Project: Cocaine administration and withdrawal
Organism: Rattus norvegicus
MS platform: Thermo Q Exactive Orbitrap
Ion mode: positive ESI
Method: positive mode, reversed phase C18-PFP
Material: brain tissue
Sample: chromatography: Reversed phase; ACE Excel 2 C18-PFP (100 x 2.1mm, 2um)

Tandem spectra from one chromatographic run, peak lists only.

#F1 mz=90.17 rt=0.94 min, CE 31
[72.13]=999
[62.27]=245

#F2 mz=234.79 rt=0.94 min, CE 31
[118.07]=999
[217.05]=102
[179.12]=41
[72.02]=34
[188.92]=32

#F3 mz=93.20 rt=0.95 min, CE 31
[75.19]=999
[57.19]=66

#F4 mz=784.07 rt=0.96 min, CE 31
[324.89]=999
[486.71]=774
[486.07]=116
[648.92]=106
[288.87]=64
[504.57]=62
[271.07]=56
[648.22]=52
[666.95]=42

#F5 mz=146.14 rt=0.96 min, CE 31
[128.12]=999
[87.12]=847
[104.11]=734
[129.11]=516
[86.13]=240
[60.13]=145
[127.14]=141
[99.14]=40
[88.18]=40

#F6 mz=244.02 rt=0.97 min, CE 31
[112.10]=999

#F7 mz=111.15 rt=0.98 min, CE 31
[84.15]=999
[82.26]=574
[94.16]=509
[83.16]=432
[102.15]=287
[68.23]=148
[57.35]=64
[55.28]=48
[92.97]=47

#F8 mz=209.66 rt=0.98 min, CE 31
[162.99]=999
[139.15]=503
[167.06]=473
[191.10]=373
[192.06]=340
[173.03]=327
[164.05]=168
[181.11]=136
[166.07]=110
[135.06]=110

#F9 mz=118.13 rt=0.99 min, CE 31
[72.11]=999

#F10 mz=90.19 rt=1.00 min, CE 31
[72.09]=999
[61.99]=466
[61.22]=67
[90.24]=63
[73.22]=59

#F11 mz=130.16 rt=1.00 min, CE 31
[84.14]=999
[112.01]=225

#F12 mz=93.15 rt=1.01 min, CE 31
[75.20]=999
[57.11]=61

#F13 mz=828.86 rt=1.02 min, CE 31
[486.20]=999
[811.10]=895
[666.53]=343
[486.90]=196
[667.26]=142
[754.70]=120
[648.72]=114

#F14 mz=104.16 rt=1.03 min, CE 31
[62.12]=999
[86.11]=796
[87.07]=125

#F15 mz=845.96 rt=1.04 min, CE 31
[648.85]=999
[666.90]=692
[828.77]=473
[810.19]=452
[827.24]=360
[325.10]=245
[486.86]=241
[742.13]=202
[810.96]=138
[654.71]=120

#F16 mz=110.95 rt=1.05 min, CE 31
[93.15]=999
[83.09]=811
[69.19]=721
[68.12]=161
[111.17]=152
[67.14]=148
[82.15]=143
[88.25]=92
[102.11]=62
[95.11]=47

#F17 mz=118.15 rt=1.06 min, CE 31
[72.11]=999
[100.15]=65

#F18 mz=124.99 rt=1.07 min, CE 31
[97.07]=999
[125.11]=65
[98.15]=62
[107.17]=55

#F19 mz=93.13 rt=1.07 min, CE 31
[75.11]=999
[57.08]=105

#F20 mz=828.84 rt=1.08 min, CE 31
[659.45]=999
[486.76]=994
[324.50]=723
[486.11]=648
[810.98]=557
[504.03]=365
[325.13]=302
[768.09]=263
[284.91]=217
[666.12]=204

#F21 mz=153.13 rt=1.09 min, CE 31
[136.06]=999
[107.10]=325

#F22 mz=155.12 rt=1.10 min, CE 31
[137.10]=999
[138.13]=954
[108.14]=307
[109.10]=288
[107.11]=76
[136.08]=58

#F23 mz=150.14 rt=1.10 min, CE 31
[133.08]=999
[104.08]=203

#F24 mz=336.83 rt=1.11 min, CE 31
[169.17]=999

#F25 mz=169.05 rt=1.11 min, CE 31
[141.07]=999
[152.03]=288
[151.11]=192
[142.10]=52
[126.12]=47

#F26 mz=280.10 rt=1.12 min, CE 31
[262.12]=999

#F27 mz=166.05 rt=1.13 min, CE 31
[148.94]=999

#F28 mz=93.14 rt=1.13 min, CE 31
[75.07]=999
[57.11]=114

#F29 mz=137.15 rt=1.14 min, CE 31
[137.09]=999
[119.15]=339
[95.14]=132
[81.20]=95
[109.32]=63
[73.05]=36
[110.24]=34
[63.84]=32
[100.23]=24
[94.49]=22

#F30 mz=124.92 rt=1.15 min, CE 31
[107.15]=999
[97.15]=540
[69.16]=380
[106.10]=362
[96.17]=288
[81.21]=269
[82.18]=234
[125.21]=164
[83.08]=141
[108.13]=119

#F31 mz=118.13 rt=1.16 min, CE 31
[72.10]=999

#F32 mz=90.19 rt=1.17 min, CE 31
[72.14]=999
[62.16]=299
[61.51]=156
[73.12]=33

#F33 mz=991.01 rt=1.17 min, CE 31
[810.53]=999
[648.87]=879
[972.71]=751
[487.05]=739
[486.27]=547
[324.38]=223
[906.82]=175
[325.13]=167
[809.55]=155
[842.24]=107

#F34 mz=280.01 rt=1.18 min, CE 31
[262.14]=999

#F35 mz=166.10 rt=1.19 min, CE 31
[148.97]=999

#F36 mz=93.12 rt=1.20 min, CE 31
[75.06]=999
[57.12]=87

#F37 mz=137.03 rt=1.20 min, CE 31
[81.18]=999
[95.13]=971
[137.17]=870
[119.03]=712
[99.97]=390
[109.16]=358
[90.10]=320
[93.17]=193
[108.23]=181
[101.15]=163

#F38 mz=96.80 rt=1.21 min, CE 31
[69.12]=999
[79.06]=794
[55.12]=264
[67.20]=99
[68.27]=62
[57.30]=37
[81.13]=32

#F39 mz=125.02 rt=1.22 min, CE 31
[107.09]=999
[97.22]=412
[81.15]=175
[69.11]=140
[82.14]=125
[125.17]=110
[68.10]=99
[96.17]=97
[83.13]=86
[106.07]=86

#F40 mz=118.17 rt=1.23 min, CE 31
[72.17]=999

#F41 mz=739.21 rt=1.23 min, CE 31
[577.75]=999
[679.46]=940
[495.69]=838
[532.58]=711
[576.30]=672
[627.40]=491
[704.34]=337
[565.24]=322
[686.49]=320
[657.07]=307

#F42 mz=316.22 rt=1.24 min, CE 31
[137.08]=999
[154.05]=931
[298.14]=129

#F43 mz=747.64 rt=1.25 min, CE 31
[423.63]=999
[488.42]=930
[673.27]=766
[729.24]=694
[647.24]=556
[375.50]=480
[728.43]=454
[584.94]=408
[730.06]=386
[695.67]=340

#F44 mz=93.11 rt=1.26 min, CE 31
[75.13]=999
[57.10]=108

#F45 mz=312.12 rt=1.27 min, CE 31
[294.12]=999
[276.12]=48

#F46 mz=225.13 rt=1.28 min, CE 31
[208.06]=999

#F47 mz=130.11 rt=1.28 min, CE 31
[84.06]=999

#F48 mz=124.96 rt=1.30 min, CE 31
[107.01]=999
[97.16]=81
[69.19]=47
[80.98]=44
[82.13]=39
[108.13]=34
[96.22]=32
[125.15]=31

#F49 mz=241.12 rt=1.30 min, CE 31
[196.11]=999
[128.12]=303
[84.11]=232
[144.12]=152
[197.08]=115
[241.22]=50
[213.17]=47
[98.11]=41
[168.18]=41

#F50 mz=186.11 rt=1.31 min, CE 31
[169.12]=999
[140.14]=168
[168.08]=45

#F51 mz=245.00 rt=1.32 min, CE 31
[113.08]=999

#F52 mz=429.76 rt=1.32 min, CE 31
[341.20]=999
[186.17]=590
[353.19]=244
[342.15]=240
[413.21]=228
[412.24]=173
[169.15]=132
[358.59]=107
[298.06]=107
[399.08]=92

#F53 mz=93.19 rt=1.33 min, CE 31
[75.12]=999
[57.10]=117

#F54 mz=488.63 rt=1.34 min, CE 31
[164.09]=999
[469.98]=404
[326.23]=336
[468.99]=281
[245.04]=253
[470.96]=148
[165.15]=78
[327.16]=70
[395.94]=61
[389.22]=51

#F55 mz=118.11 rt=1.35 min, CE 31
[100.10]=999
[72.13]=280

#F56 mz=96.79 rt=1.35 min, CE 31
[79.11]=999
[69.21]=886
[55.15]=362
[67.11]=74
[68.18]=60
[97.00]=49

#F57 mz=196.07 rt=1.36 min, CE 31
[178.05]=999
[196.03]=294
[179.05]=59

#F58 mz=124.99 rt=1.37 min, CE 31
[107.06]=999
[97.10]=246
[69.17]=240
[81.08]=167
[82.21]=141
[106.11]=122
[96.17]=109
[125.07]=95
[68.23]=76
[108.22]=72

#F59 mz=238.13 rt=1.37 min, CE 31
[220.09]=999
[194.09]=256
[192.12]=102
[221.10]=98
[178.14]=45

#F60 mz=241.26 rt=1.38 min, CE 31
[196.09]=999
[128.10]=293
[84.09]=205
[144.14]=167
[222.08]=135
[197.18]=92
[241.22]=57
[213.15]=57
[168.12]=41
[223.15]=30

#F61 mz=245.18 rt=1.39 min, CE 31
[175.11]=999
[157.12]=928
[214.12]=882
[115.13]=320
[158.23]=222
[172.19]=95
[215.20]=81
[203.15]=81
[176.20]=63
[139.14]=61

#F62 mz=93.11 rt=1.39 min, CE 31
[75.06]=999
[57.10]=121

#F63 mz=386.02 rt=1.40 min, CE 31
[250.13]=999
[134.16]=63

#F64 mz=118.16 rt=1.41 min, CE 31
[72.11]=999
[100.10]=112

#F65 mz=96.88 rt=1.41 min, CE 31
[79.08]=999
[69.21]=739
[55.17]=278
[97.15]=104
[67.08]=104
[68.61]=101

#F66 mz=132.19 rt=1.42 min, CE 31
[86.15]=999

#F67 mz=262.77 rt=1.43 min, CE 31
[132.11]=999
[230.90]=487
[244.02]=253
[173.05]=221
[187.01]=200
[216.08]=140
[245.19]=116
[217.04]=113
[131.13]=85
[249.08]=53

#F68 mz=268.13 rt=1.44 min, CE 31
[136.07]=999

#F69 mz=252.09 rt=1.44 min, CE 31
[234.08]=999
[206.06]=587
[136.08]=345
[162.13]=326
[192.11]=137
[235.15]=102
[188.08]=66
[207.13]=49
[229.22]=36

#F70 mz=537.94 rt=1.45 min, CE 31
[244.97]=999
[406.81]=360
[529.05]=127
[406.16]=79

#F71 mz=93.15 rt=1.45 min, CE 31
[75.40]=999

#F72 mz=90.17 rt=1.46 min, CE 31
[60.48]=999
[73.28]=695
[61.68]=674
[72.22]=664

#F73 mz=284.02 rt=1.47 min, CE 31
[152.20]=999

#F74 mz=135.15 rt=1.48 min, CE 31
[89.14]=999

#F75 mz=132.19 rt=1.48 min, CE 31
[86.11]=999

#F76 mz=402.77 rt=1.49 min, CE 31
[271.05]=999
[385.19]=887
[269.06]=785
[137.14]=516
[329.13]=512
[384.34]=407
[272.00]=386
[268.42]=329
[138.23]=324
[314.29]=310

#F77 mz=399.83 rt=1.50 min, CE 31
[367.94]=999
[267.97]=610
[236.05]=524
[250.14]=322
[164.24]=250
[321.98]=233
[357.11]=211
[382.91]=186
[382.12]=182
[356.23]=172

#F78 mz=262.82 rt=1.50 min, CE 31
[231.04]=999
[204.14]=933
[215.97]=833
[243.89]=817
[172.98]=544
[132.17]=542
[187.07]=542
[217.01]=539
[245.19]=300
[217.95]=224

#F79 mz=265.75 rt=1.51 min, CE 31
[191.15]=999
[219.09]=614
[250.99]=420
[247.07]=292
[132.16]=278
[192.13]=206
[248.11]=142
[220.07]=116
[249.08]=86
[190.51]=85

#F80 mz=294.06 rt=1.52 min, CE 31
[276.15]=999

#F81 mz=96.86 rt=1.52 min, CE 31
[69.18]=999
[55.02]=118
[79.21]=96

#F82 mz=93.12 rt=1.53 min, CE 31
[75.16]=999
[57.21]=203
[74.46]=167
[62.69]=48

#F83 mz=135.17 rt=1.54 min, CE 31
[89.13]=999

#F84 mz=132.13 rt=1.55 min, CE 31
[86.23]=999

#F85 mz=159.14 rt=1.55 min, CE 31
[99.14]=999
[100.11]=615
[141.18]=179
[117.14]=102

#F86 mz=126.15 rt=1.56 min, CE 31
[109.09]=999

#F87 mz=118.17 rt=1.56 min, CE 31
[72.12]=999

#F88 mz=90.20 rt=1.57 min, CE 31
[72.19]=999
[61.88]=535
[71.46]=60
[90.16]=46
[60.80]=43

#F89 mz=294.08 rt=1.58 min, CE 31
[276.14]=999

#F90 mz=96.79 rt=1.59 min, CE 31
[79.18]=999
[69.19]=917
[55.17]=487
[97.01]=79
[67.14]=72
[68.00]=53

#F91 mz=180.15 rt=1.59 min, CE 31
[137.15]=999
[163.14]=706
[162.07]=589
[180.12]=555
[134.10]=388
[133.12]=304
[135.07]=290
[110.08]=215
[165.18]=108
[138.18]=96

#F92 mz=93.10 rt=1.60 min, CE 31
[75.14]=999
[57.17]=119

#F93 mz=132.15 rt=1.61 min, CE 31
[86.15]=999

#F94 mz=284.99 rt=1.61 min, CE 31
[153.08]=999

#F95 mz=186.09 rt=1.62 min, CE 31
[167.06]=999
[110.07]=656
[169.09]=639
[168.25]=438
[170.00]=386
[140.18]=225
[139.18]=215
[157.08]=205
[158.19]=107
[123.18]=106

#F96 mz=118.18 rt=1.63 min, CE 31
[72.13]=999

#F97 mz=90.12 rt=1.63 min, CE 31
[72.15]=999
[61.85]=587
[60.55]=56
[73.28]=35

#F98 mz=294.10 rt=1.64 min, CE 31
[276.17]=999

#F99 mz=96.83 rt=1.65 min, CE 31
[79.15]=999
[69.15]=647
[55.18]=249
[68.16]=61
[67.06]=32

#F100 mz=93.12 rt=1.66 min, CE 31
[75.13]=999
[57.08]=133

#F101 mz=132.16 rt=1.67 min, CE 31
[86.22]=999

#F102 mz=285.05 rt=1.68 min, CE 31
[153.07]=999

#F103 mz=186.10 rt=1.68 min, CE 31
[167.08]=999
[169.07]=970
[110.10]=725
[170.03]=621
[168.24]=607
[157.08]=234
[139.15]=214
[123.15]=197
[140.13]=167
[143.11]=119

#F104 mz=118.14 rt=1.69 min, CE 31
[72.07]=999

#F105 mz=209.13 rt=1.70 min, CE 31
[192.16]=999

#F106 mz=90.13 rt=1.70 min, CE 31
[72.05]=999
[62.08]=410
[61.31]=217
[60.38]=36

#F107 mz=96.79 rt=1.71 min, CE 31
[69.17]=999
[79.02]=972
[55.05]=552
[96.98]=137
[67.30]=86
[79.77]=54

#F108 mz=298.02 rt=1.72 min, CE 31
[152.16]=999

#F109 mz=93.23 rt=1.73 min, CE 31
[75.14]=999
[57.13]=157

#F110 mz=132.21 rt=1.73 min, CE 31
[86.25]=999

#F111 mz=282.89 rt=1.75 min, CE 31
[137.08]=999

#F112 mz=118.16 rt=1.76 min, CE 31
[72.11]=999

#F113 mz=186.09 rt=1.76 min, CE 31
[167.05]=999
[169.05]=832
[168.27]=601
[110.08]=528
[170.08]=443
[158.07]=258
[157.08]=205
[139.12]=187
[123.13]=158
[140.08]=122

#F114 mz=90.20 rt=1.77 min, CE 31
[72.15]=999
[62.17]=400
[61.51]=214
[73.21]=39
[90.13]=33

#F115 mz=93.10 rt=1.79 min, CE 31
[75.07]=999
[57.13]=151

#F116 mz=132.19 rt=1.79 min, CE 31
[86.12]=999

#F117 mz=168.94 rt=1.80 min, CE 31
[151.18]=999
[141.21]=467
[137.00]=200
[123.14]=171
[150.31]=149
[140.16]=113
[107.17]=74
[152.18]=62
[109.21]=43
[70.08]=39

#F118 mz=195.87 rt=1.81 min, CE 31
[163.99]=999
[89.09]=176
[133.09]=174
[177.09]=130
[178.06]=85
[151.07]=85
[70.23]=55
[138.18]=47
